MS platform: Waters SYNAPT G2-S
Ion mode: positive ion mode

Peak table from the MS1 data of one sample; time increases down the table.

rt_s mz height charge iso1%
608 284.823 5.1e2 - -
608 376.216 3.5e2 - -
608 203.129 3.3e2 - -
608 817.663 2.5e2 - -
608 612.180 2.1e2 - -
613 471.363 1.3e3 - -
613 383.311 8.0e2 - -
613 287.145 3.4e2 - -
613 258.139 3.4e2 - -
613 734.805 3.4e2 - -
613 174.103 3.3e2 - -
613 533.217 3.2e2 - -
613 665.295 2.9e2 - -
613 362.147 2.7e2 - -
613 273.129 2.7e2 - -
613 145.954 2.5e2 - -
616 315.177 1.0e3 - -
616 427.337 8.2e2 - -
616 244.924 3.5e2 - -
616 269.136 2.5e2 - -
616 182.190 1.9e2 - -
621 230.247 1.3e3 - -
621 449.197 4.4e2 - -
621 262.180 3.7e2 - -
621 124.075 3.6e2 - -
621 608.784 3.1e2 - -
621 308.205 3.1e2 - -
621 232.169 2.8e2 - -
621 352.099 2.5e2 - -
621 180.101 2.2e2 - -
621 391.155 1.9e2 - -
625 373.221 3.9e2 - -
625 355.287 3.3e2 - -
625 504.842 3.2e2 - -
625 444.240 3.1e2 - -
625 241.177 2.9e2 - -
625 260.896 2.6e2 - -
628 176.118 6.4e2 - -
628 277.104 3.6e2 - -
628 251.124 3.5e2 - -
628 126.086 3.3e2 - -
628 724.778 2.9e2 - -
628 587.248 2.8e2 - -
628 127.086 2.8e2 - -
628 624.758 2.2e2 - -
628 100.075 2.0e2 - -
628 133.086 1.9e2 - -
633 156.042 6.8e2 - -
633 255.120 6.0e2 - -
633 285.130 5.6e2 - -
633 221.163 3.8e2 - -
633 280.096 3.7e2 - -
633 302.078 3.5e2 - -
633 705.525 3.3e2 - -
633 846.695 3.1e2 - -
633 178.160 2.8e2 - -
636 257.135 1.4e3 1 26
636 174.127 1.2e3 - -
636 530.845 5.8e2 - -
636 410.846 4.2e2 - -
636 149.023 4.1e2 - -
636 682.792 3.6e2 - -
636 343.172 3.1e2 - -
636 284.330 3.1e2 - -
636 776.792 2.8e2 - -
636 141.102 2.7e2 - -
636 312.259 2.7e2 - -
636 270.976 2.6e2 - -
636 336.128 2.6e2 - -
636 259.078 2.5e2 - -
636 316.182 2.4e2 - -
636 122.071 2.4e2 - -
636 493.225 2.3e2 - -
636 262.111 2.2e2 - -
641 187.094 6.7e2 - -
641 350.253 6.5e2 - -
641 194.129 3.6e2 - -
641 561.366 3.2e2 - -
641 359.203 3.1e2 - -
641 154.097 2.5e2 - -
641 338.106 2.1e2 - -
644 231.121 6.7e2 - -
644 216.127 6.1e2 - -
644 329.192 6.0e2 - -
644 377.120 5.4e2 - -
644 150.128 4.4e2 - -
644 274.097 3.2e2 - -
644 148.112 3.1e2 - -
644 240.003 2.8e2 - -
644 232.811 2.5e2 - -
649 190.097 4.0e2 - -
649 180.067 2.3e2 - -
649 327.380 2.1e2 - -
653 702.859 4.4e2 - -
653 685.200 3.2e2 - -
653 221.074 3.0e2 - -
656 260.897 4.3e2 - -
656 318.123 4.2e2 - -
656 546.819 3.7e2 - -
656 498.894 3.6e2 - -
